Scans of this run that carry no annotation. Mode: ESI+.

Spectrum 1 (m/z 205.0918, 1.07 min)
91.057 : 7
92.061 : 3
115.056 : 37
116.061 : 7
117.062 : 32
118.068 : 100
119.071 : 10
128.055 : 2
130.067 : 22
131.071 : 2
132.083 : 17
142.067 : 24
143.075 : 44
144.082 : 28
146.062 : 47
147.065 : 3
155.059 : 5
158.087 : 3
159.093 : 7
160.078 : 3
170.060 : 12
188.071 : 5

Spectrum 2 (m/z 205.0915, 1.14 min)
91.055 : 7
115.057 : 42
116.060 : 5
117.062 : 38
118.068 : 100
119.069 : 9
130.068 : 19
131.071 : 4
132.083 : 21
133.087 : 2
140.050 : 2
142.067 : 32
143.075 : 57
144.082 : 29
145.081 : 3
146.062 : 53
147.065 : 4
155.063 : 4
158.088 : 1
159.094 : 10
170.062 : 16
188.072 : 7

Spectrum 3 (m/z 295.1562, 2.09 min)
91.055 : 40
107.052 : 8
118.070 : 7
119.053 : 34
120.080 : 12
136.079 : 100
137.078 : 16
188.073 : 5

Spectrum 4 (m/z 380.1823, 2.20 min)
112.090 : 5
130.053 : 20
140.085 : 4
141.106 : 3
147.076 : 4
157.110 : 4
183.130 : 15
195.080 : 6
200.154 : 16
212.104 : 5
213.090 : 15
227.116 : 16
228.120 : 3
255.112 : 25
272.138 : 100
273.140 : 19
274.143 : 3
315.180 : 57
316.179 : 9
358.161 : 7
375.185 : 31
376.187 : 9

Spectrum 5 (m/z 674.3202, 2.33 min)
130.052 : 2
143.119 : 2
147.079 : 11
171.108 : 2
201.121 : 1
216.102 : 1
226.123 : 1
227.104 : 5
233.131 : 16
234.133 : 2
244.132 : 100
245.135 : 10
259.102 : 1
261.127 : 5
262.130 : 1
268.166 : 4
332.167 : 2
363.161 : 1
407.196 : 4
408.200 : 1
504.245 : 4
505.251 : 2

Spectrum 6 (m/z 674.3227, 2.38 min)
130.052 : 2
143.121 : 1
147.080 : 8
171.113 : 2
227.105 : 5
233.132 : 15
234.133 : 2
244.132 : 100
245.134 : 11
246.136 : 1
261.127 : 7
262.131 : 1
268.167 : 4
407.195 : 5
408.198 : 2
504.245 : 6
505.248 : 2

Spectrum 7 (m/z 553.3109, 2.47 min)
130.053 : 3
147.079 : 13
169.136 : 2
183.151 : 10
197.130 : 2
198.128 : 1
211.147 : 20
212.149 : 3
227.105 : 7
244.132 : 100
245.135 : 12
246.139 : 2
292.204 : 2
310.216 : 3
343.198 : 3
440.249 : 1

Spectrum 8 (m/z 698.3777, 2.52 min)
143.119 : 5
171.113 : 9
183.151 : 41
199.111 : 8
211.146 : 43
212.148 : 5
215.141 : 9
217.121 : 71
268.168 : 23
294.184 : 23
295.187 : 5
312.194 : 100
313.198 : 18
318.169 : 48
319.170 : 7
365.220 : 6
381.250 : 5
383.230 : 20
482.296 : 9
510.296 : 6
528.302 : 30
529.305 : 6

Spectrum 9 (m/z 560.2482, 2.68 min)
120.083 : 7
129.105 : 3
141.105 : 11
155.085 : 2
169.100 : 16
171.081 : 2
183.153 : 2
217.135 : 7
227.104 : 3
242.120 : 2
244.132 : 6
245.116 : 100
246.121 : 11
247.118 : 3
270.165 : 2
298.154 : 4
316.173 : 4
392.184 : 6
393.186 : 2
413.216 : 2
489.231 : 2

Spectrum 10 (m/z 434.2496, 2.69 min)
120.086 : 9
129.105 : 31
130.052 : 15
147.079 : 35
198.125 : 10
216.136 : 38
217.137 : 19
227.106 : 13
244.131 : 100
245.135 : 15
247.114 : 22
253.160 : 9
254.153 : 10
256.169 : 15
263.144 : 9
270.184 : 9
297.194 : 21
315.207 : 18
341.252 : 10
353.223 : 15
369.252 : 14
428.287 : 11

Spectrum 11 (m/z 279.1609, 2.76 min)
103.057 : 20
110.074 : 5
120.084 : 100
121.088 : 13

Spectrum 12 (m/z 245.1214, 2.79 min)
98.062 : 7
103.056 : 14
120.083 : 56
126.079 : 6
153.069 : 21
154.075 : 100
155.080 : 6
172.113 : 24
173.115 : 5
217.134 : 9

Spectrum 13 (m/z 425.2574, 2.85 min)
98.061 : 4
116.074 : 14
120.083 : 7
129.105 : 4
155.085 : 5
169.138 : 61
170.139 : 7
183.152 : 76
184.152 : 8
197.131 : 56
198.135 : 9
211.146 : 100
212.149 : 12
215.140 : 20
217.138 : 4
310.212 : 14
311.214 : 4
312.195 : 13
313.199 : 4

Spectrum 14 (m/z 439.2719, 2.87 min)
98.060 : 1
116.073 : 3
126.059 : 3
129.106 : 2
159.092 : 1
183.151 : 24
184.156 : 4
195.114 : 3
211.147 : 20
212.147 : 2
229.157 : 100
230.160 : 11
302.156 : 3
311.177 : 2
326.211 : 52
327.212 : 9
328.215 : 1

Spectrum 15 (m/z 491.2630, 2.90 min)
120.084 : 1
136.079 : 23
137.081 : 3
183.152 : 3
190.126 : 1
229.157 : 100
230.161 : 13
233.129 : 1
235.146 : 12
236.151 : 2
244.133 : 1
245.130 : 5
263.142 : 1

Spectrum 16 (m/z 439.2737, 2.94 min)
98.062 : 3
116.073 : 2
126.058 : 3
167.129 : 1
183.151 : 21
184.154 : 4
195.115 : 2
211.147 : 18
212.150 : 3
229.157 : 100
230.161 : 11
231.160 : 1
302.153 : 1
326.211 : 57
327.214 : 10

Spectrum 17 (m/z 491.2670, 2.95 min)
120.082 : 1
129.103 : 2
136.079 : 14
137.082 : 1
147.079 : 1
183.150 : 3
190.123 : 1
197.130 : 1
217.136 : 2
229.157 : 100
230.161 : 11
235.147 : 13
236.146 : 3
244.130 : 4
245.132 : 12
246.138 : 2
263.139 : 2
408.230 : 1
426.236 : 1

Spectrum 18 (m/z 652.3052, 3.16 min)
136.078 : 8
171.082 : 2
183.151 : 18
211.147 : 31
212.147 : 3
229.156 : 5
233.132 : 16
234.130 : 3
261.127 : 9
262.129 : 2
277.151 : 1
279.137 : 100
280.139 : 17
281.142 : 2
356.197 : 4
357.196 : 1
374.207 : 8
375.213 : 5
442.198 : 7
443.203 : 2
471.257 : 4
539.256 : 2

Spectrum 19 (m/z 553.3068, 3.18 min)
120.082 : 4
129.107 : 5
155.117 : 5
183.143 : 5
195.119 : 6
200.142 : 12
211.146 : 5
229.158 : 100
230.160 : 11
244.129 : 4
247.117 : 4
325.179 : 4
326.211 : 97
327.210 : 16

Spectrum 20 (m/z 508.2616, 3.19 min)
120.084 : 6
127.088 : 8
136.078 : 33
137.082 : 6
147.117 : 5
155.083 : 15
183.152 : 20
217.136 : 19
226.154 : 8
229.156 : 100
230.158 : 20
233.132 : 11
244.169 : 36
245.140 : 7
249.160 : 11
250.164 : 6
252.136 : 17
261.129 : 8
302.169 : 5
337.225 : 30
365.220 : 16
366.222 : 5

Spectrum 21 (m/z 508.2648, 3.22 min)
120.083 : 16
127.091 : 8
136.079 : 41
147.115 : 8
155.084 : 41
183.151 : 44
217.136 : 44
218.138 : 12
226.156 : 14
229.157 : 100
230.158 : 16
233.130 : 23
240.173 : 16
244.167 : 61
245.134 : 18
249.160 : 17
252.138 : 25
261.127 : 11
304.692 : 9
337.226 : 70
338.229 : 14
365.219 : 26

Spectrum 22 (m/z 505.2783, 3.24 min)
120.084 : 10
127.089 : 10
136.078 : 35
147.115 : 10
155.084 : 39
183.151 : 32
217.136 : 36
226.156 : 11
229.156 : 100
230.160 : 16
233.130 : 18
240.173 : 11
244.167 : 64
245.138 : 8
249.161 : 18
252.137 : 23
261.127 : 12
302.166 : 9
304.693 : 8
337.226 : 70
365.220 : 23
484.290 : 8

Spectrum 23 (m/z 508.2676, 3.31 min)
120.085 : 14
127.090 : 10
136.079 : 40
147.116 : 10
155.085 : 43
183.152 : 35
217.137 : 65
218.139 : 10
226.156 : 21
233.132 : 27
240.174 : 16
244.169 : 92
245.141 : 18
252.139 : 34
261.127 : 20
304.696 : 12
337.228 : 100
338.231 : 19
365.222 : 47
366.221 : 9
399.205 : 8
484.293 : 11

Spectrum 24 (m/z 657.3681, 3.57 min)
126.058 : 2
167.118 : 1
169.137 : 2
171.152 : 7
195.115 : 3
197.130 : 4
199.146 : 15
200.150 : 1
213.127 : 1
226.127 : 1
244.132 : 1
263.142 : 69
264.145 : 11
280.201 : 1
296.195 : 3
298.216 : 2
324.192 : 1
360.194 : 100
361.196 : 24
362.199 : 4
395.260 : 2
459.261 : 2

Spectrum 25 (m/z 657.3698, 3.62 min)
126.057 : 2
169.136 : 2
171.152 : 8
172.154 : 1
195.115 : 2
197.129 : 3
199.146 : 13
200.151 : 1
213.125 : 1
263.142 : 70
264.144 : 8
265.148 : 1
280.203 : 2
296.198 : 3
298.215 : 3
324.194 : 2
360.194 : 100
361.197 : 25
362.196 : 3
395.262 : 3
459.261 : 2

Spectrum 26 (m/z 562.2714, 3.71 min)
120.083 : 25
129.104 : 18
136.078 : 8
166.090 : 9
169.135 : 20
181.097 : 11
197.129 : 12
217.135 : 18
226.157 : 48
245.131 : 18
261.131 : 7
263.143 : 100
264.146 : 16
292.168 : 9
317.176 : 8
326.171 : 22
355.211 : 10
373.226 : 13
389.219 : 19
489.236 : 10
536.288 : 34
537.284 : 9

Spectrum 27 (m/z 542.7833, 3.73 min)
119.083 : 7
120.082 : 4
129.103 : 5
169.137 : 18
171.115 : 4
183.142 : 5
195.088 : 5
197.131 : 25
229.156 : 6
230.115 : 28
263.141 : 100
264.146 : 18
280.165 : 6
287.138 : 4
296.199 : 25
298.183 : 9
331.164 : 9
360.191 : 42
361.196 : 12
362.196 : 5
397.244 : 6
527.283 : 4

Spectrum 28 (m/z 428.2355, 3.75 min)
169.138 : 24
171.118 : 20
181.102 : 6
184.142 : 6
197.131 : 39
199.112 : 48
200.115 : 6
236.142 : 9
263.140 : 41
264.143 : 6
280.169 : 22
296.200 : 36
297.197 : 6
298.178 : 100
299.183 : 18
360.199 : 9
367.259 : 5
369.251 : 15
379.237 : 9
395.261 : 8
397.247 : 41
398.250 : 14

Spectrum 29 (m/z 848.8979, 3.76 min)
120.083 : 4
147.079 : 6
195.115 : 5
226.122 : 8
229.161 : 3
244.132 : 38
245.135 : 6
263.141 : 9
298.176 : 4
341.184 : 100
342.189 : 13
346.156 : 4
360.194 : 14
363.177 : 5
397.244 : 4
474.208 : 7
496.320 : 4
530.788 : 4
531.274 : 4
684.351 : 11

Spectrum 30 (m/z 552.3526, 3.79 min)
126.058 : 1
183.151 : 24
184.155 : 3
211.147 : 33
212.150 : 6
229.157 : 100
230.160 : 11
231.162 : 1
255.172 : 1
263.144 : 2
306.219 : 3
324.231 : 7
325.232 : 2
342.241 : 4
360.194 : 1
421.280 : 2
439.290 : 2

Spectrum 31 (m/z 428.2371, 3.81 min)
169.136 : 28
171.117 : 26
181.098 : 7
197.131 : 44
199.111 : 49
200.113 : 7
236.139 : 7
263.142 : 46
264.144 : 11
279.174 : 6
280.170 : 19
281.170 : 6
296.200 : 27
297.205 : 7
298.180 : 100
299.180 : 15
360.195 : 9
369.251 : 21
370.252 : 6
395.261 : 9
397.246 : 43
398.247 : 14

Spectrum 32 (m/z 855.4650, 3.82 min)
169.139 : 3
197.129 : 7
199.116 : 6
263.141 : 26
280.168 : 3
296.199 : 10
298.179 : 27
299.181 : 4
341.184 : 4
360.194 : 100
361.195 : 23
362.201 : 3
369.251 : 7
379.233 : 3
395.259 : 6
397.245 : 43
398.247 : 8
459.257 : 4
468.317 : 8
478.302 : 6
496.313 : 32
497.317 : 8

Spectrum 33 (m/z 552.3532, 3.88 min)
183.151 : 22
184.154 : 2
211.147 : 33
212.149 : 6
229.157 : 100
230.161 : 13
231.159 : 1
244.129 : 2
255.173 : 1
278.225 : 1
306.219 : 4
324.230 : 6
325.232 : 1
342.238 : 3
343.243 : 1
421.280 : 2
439.289 : 2

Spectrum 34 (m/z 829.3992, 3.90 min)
115.089 : 6
181.099 : 4
198.126 : 4
209.094 : 7
226.121 : 20
244.131 : 39
245.131 : 7
278.153 : 4
296.163 : 5
323.173 : 9
341.184 : 100
342.186 : 18
395.231 : 9
406.211 : 9
434.202 : 23
435.208 : 6
436.254 : 7
526.268 : 12
531.258 : 7
645.345 : 6
673.338 : 10
674.343 : 4

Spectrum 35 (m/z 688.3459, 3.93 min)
155.083 : 15
169.136 : 100
170.137 : 16
197.130 : 28
217.135 : 7
227.106 : 9
241.079 : 13
245.130 : 6
255.102 : 7
263.144 : 11
302.152 : 9
310.141 : 8
338.135 : 100
339.144 : 12
353.229 : 6
409.208 : 61
410.232 : 11
437.204 : 56
438.206 : 15
550.291 : 7
556.288 : 7
573.313 : 11

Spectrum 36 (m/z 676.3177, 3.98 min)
104.055 : 10
120.084 : 6
129.105 : 7
166.087 : 8
169.136 : 6
181.100 : 7
197.132 : 6
201.109 : 9
209.095 : 10
217.137 : 12
226.158 : 27
229.105 : 8
245.132 : 10
263.142 : 100
264.143 : 14
326.173 : 11
365.700 : 6
376.169 : 14
389.219 : 8
417.220 : 4
489.234 : 5
536.288 : 6

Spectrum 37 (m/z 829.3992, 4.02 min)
115.089 : 6
147.079 : 5
181.101 : 7
198.125 : 5
209.094 : 8
226.122 : 21
244.131 : 36
245.132 : 7
278.155 : 4
296.162 : 5
323.172 : 11
341.184 : 100
342.187 : 16
395.229 : 10
406.210 : 9
434.205 : 23
435.206 : 5
436.252 : 7
526.268 : 12
531.257 : 7
645.345 : 6
673.341 : 12

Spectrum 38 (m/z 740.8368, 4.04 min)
129.105 : 4
181.100 : 4
185.095 : 7
197.131 : 5
209.093 : 5
217.138 : 33
218.138 : 5
226.159 : 22
227.150 : 5
233.098 : 21
245.127 : 7
246.136 : 4
261.097 : 8
263.142 : 100
264.146 : 14
326.173 : 9
351.205 : 4
373.231 : 4
389.216 : 7
392.186 : 4
714.382 : 6
715.387 : 5

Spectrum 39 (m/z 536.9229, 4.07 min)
120.083 : 15
129.105 : 26
136.078 : 12
166.085 : 9
169.137 : 24
181.107 : 9
195.115 : 8
197.128 : 10
217.136 : 26
226.159 : 46
240.137 : 21
245.131 : 24
258.145 : 14
261.125 : 13
263.142 : 100
264.146 : 12
274.159 : 8
326.175 : 18
355.200 : 10
371.186 : 9
376.168 : 10
389.198 : 18

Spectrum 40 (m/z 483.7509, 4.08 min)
140.074 : 14
169.137 : 64
184.143 : 9
197.131 : 58
198.134 : 7
263.142 : 100
264.144 : 25
266.118 : 7
268.204 : 8
292.133 : 16
294.183 : 11
296.199 : 69
297.203 : 12
310.143 : 30
360.194 : 36
361.200 : 6
365.255 : 6
367.270 : 9
381.213 : 28
393.251 : 15
395.266 : 28
409.208 : 27

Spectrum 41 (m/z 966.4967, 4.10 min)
169.136 : 5
195.115 : 1
197.130 : 2
263.143 : 26
264.145 : 4
268.205 : 2
292.133 : 2
296.200 : 2
310.142 : 4
360.195 : 100
361.198 : 17
362.198 : 3
381.215 : 8
382.220 : 1
409.210 : 17
410.213 : 4
459.262 : 2
480.281 : 6
481.284 : 2
508.278 : 18
509.281 : 5
607.345 : 3

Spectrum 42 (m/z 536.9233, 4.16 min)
120.084 : 14
129.105 : 28
136.079 : 13
169.136 : 26
181.129 : 12
195.114 : 9
197.132 : 15
213.123 : 11
217.137 : 32
226.159 : 62
227.156 : 9
240.138 : 22
241.126 : 12
245.132 : 21
258.146 : 10
263.143 : 100
264.145 : 13
306.219 : 13
326.172 : 13
355.201 : 12
371.187 : 13
389.206 : 15

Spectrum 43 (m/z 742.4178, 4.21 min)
127.088 : 19
155.084 : 37
183.151 : 53
189.089 : 18
211.147 : 100
212.149 : 12
217.136 : 20
231.172 : 30
245.132 : 14
263.142 : 22
284.141 : 27
302.152 : 33
324.232 : 73
370.216 : 18
371.208 : 19
399.204 : 38
441.307 : 78
442.309 : 22
484.294 : 30
512.290 : 19
597.378 : 14
625.367 : 11

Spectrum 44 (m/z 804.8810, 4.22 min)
129.105 : 6
166.086 : 5
169.136 : 6
197.135 : 6
209.099 : 10
215.126 : 6
226.157 : 17
240.134 : 12
241.125 : 4
258.151 : 5
263.141 : 100
264.147 : 17
265.149 : 5
326.178 : 8
360.194 : 8
361.198 : 6
371.179 : 9
389.195 : 11
392.183 : 4
633.320 : 6
714.383 : 4

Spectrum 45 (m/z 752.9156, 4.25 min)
126.059 : 2
183.152 : 4
195.115 : 5
197.129 : 3
211.147 : 4
263.142 : 69
264.145 : 12
296.197 : 3
308.200 : 5
309.199 : 2
312.194 : 2
360.195 : 100
361.197 : 21
362.199 : 3
391.235 : 2
409.243 : 5
421.280 : 2
424.749 : 2
537.305 : 4
620.342 : 2
638.354 : 4
639.360 : 2

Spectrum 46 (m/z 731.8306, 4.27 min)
120.086 : 3
129.108 : 3
166.088 : 6
169.138 : 3
181.102 : 4
197.130 : 3
209.097 : 6
217.137 : 21
226.158 : 33
227.159 : 4
245.124 : 6
263.142 : 100
264.147 : 12
326.177 : 5
340.133 : 10
360.196 : 3
389.220 : 9
470.281 : 3
487.209 : 3
489.237 : 3
585.347 : 3
714.387 : 6

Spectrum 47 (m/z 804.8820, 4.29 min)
120.084 : 6
129.106 : 11
226.156 : 20
245.130 : 6
263.142 : 100
264.145 : 14
326.171 : 7
342.175 : 6
360.195 : 23
374.173 : 5
389.196 : 10
390.197 : 6

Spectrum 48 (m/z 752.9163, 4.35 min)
126.061 : 2
169.134 : 2
183.152 : 3
195.114 : 2
197.128 : 2
211.147 : 4
263.142 : 71
264.145 : 11
296.197 : 2
308.197 : 5
360.194 : 100
361.197 : 22
362.202 : 3
391.235 : 3
395.268 : 2
409.249 : 4
421.278 : 2
424.742 : 2
537.303 : 3
620.343 : 2
638.353 : 4
639.356 : 2

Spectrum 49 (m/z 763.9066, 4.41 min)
183.152 : 6
197.133 : 4
211.148 : 9
263.142 : 67
264.142 : 7
308.199 : 6
360.194 : 100
361.197 : 21
362.199 : 3
382.174 : 3
391.237 : 3
409.246 : 3
620.340 : 3
638.346 : 3
707.403 : 7
707.901 : 6
708.397 : 4
752.446 : 3

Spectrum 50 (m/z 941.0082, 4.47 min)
136.078 : 30
169.136 : 16
181.100 : 29
183.151 : 11
197.130 : 14
211.147 : 16
231.172 : 24
258.109 : 11
275.106 : 18
292.133 : 100
293.134 : 18
310.217 : 11
324.232 : 12
404.146 : 8
421.173 : 69
422.174 : 17
441.309 : 33
442.311 : 10
615.878 : 8
616.378 : 10
617.293 : 12
730.378 : 9

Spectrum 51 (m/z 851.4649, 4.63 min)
169.137 : 51
183.152 : 26
197.130 : 13
211.147 : 27
231.174 : 40
324.232 : 18
338.136 : 56
339.139 : 11
409.209 : 67
410.217 : 16
437.206 : 100
438.208 : 24
441.308 : 31
442.311 : 9
461.270 : 11
510.806 : 9
517.814 : 10
550.289 : 32
607.311 : 12
615.874 : 10
616.376 : 8
630.846 : 8

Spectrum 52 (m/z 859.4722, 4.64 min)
169.137 : 48
183.151 : 28
197.130 : 15
211.147 : 27
231.173 : 47
324.232 : 15
338.136 : 48
339.141 : 10
409.209 : 52
410.218 : 12
437.205 : 100
438.209 : 18
441.307 : 34
442.311 : 8
461.275 : 9
550.288 : 34
551.290 : 11
607.314 : 9
615.873 : 8
630.845 : 9
631.349 : 7
754.889 : 8

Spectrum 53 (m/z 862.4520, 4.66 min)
169.137 : 53
170.138 : 8
183.152 : 32
197.130 : 13
211.146 : 24
231.173 : 53
232.176 : 10
310.215 : 9
324.232 : 23
338.137 : 59
339.140 : 12
409.209 : 64
410.218 : 16
437.206 : 100
438.207 : 28
441.308 : 37
442.313 : 12
461.273 : 10
500.292 : 9
550.287 : 31
607.310 : 16
649.821 : 9

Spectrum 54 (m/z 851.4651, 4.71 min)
169.137 : 40
183.150 : 23
197.132 : 11
211.147 : 26
212.151 : 7
231.173 : 52
232.178 : 8
310.213 : 8
324.232 : 19
338.136 : 54
339.139 : 14
409.209 : 61
410.217 : 12
437.204 : 100
438.208 : 20
441.307 : 31
461.272 : 7
510.809 : 7
517.809 : 7
550.288 : 22
551.289 : 7
607.311 : 11

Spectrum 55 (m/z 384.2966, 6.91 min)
124.114 : 10
152.109 : 11
170.120 : 25
198.117 : 10
223.082 : 6
338.309 : 100
339.312 : 30
340.315 : 4

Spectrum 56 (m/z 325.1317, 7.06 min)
145.031 : 5
152.065 : 15
165.071 : 17
166.079 : 8
167.088 : 86
168.092 : 29
176.063 : 6
177.072 : 36
178.080 : 67
179.086 : 34
194.074 : 19
195.082 : 100
196.087 : 13
205.070 : 66
206.072 : 14
223.078 : 73
224.081 : 11
233.064 : 27
234.067 : 5

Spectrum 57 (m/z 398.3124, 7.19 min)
98.062 : 7
110.063 : 2
127.041 : 2
128.071 : 3
138.130 : 14
144.068 : 3
156.067 : 4
166.126 : 5
184.136 : 36
185.138 : 3
212.131 : 7
230.141 : 4
284.260 : 3
352.322 : 100
353.325 : 26
354.325 : 4

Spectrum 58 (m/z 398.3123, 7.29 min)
98.061 : 4
99.048 : 1
110.062 : 2
127.039 : 2
128.073 : 5
138.130 : 16
139.133 : 3
144.067 : 3
145.052 : 1
156.069 : 4
166.126 : 3
184.136 : 34
185.139 : 5
212.130 : 4
230.140 : 5
284.260 : 2
352.322 : 100
353.326 : 31
354.331 : 2

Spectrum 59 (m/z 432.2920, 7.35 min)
98.061 : 2
119.081 : 3
172.115 : 19
200.109 : 14
218.120 : 49
219.124 : 8
246.114 : 9
264.128 : 3
386.306 : 100
387.309 : 32
388.309 : 5

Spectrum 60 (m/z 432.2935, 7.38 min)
117.073 : 2
119.078 : 3
120.082 : 2
172.114 : 14
173.119 : 2
200.110 : 13
201.112 : 4
218.120 : 46
219.122 : 7
246.116 : 6
264.129 : 2
284.257 : 2
386.307 : 100
387.308 : 28
388.313 : 5

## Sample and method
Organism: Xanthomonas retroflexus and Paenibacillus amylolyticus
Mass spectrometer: microTOF LC
Study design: Two co-isolated soil bacteria, Xanthomonas retroflexus and Paenibacillus amylolyticus, were spotted on agar alone or side by side. Agar plugs across the colonies and the interaction zone were extracted and analysed by LC-MS/MS metabolomics at 24 and 48 hours to see how the interaction changes the local chemistry.
Preparation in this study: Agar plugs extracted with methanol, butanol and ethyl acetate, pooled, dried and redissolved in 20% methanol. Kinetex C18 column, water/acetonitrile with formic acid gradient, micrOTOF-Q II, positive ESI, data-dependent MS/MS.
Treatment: co-culture interaction zone
Medium: 50% tryptic soy agar
Time: 24 h
Extract: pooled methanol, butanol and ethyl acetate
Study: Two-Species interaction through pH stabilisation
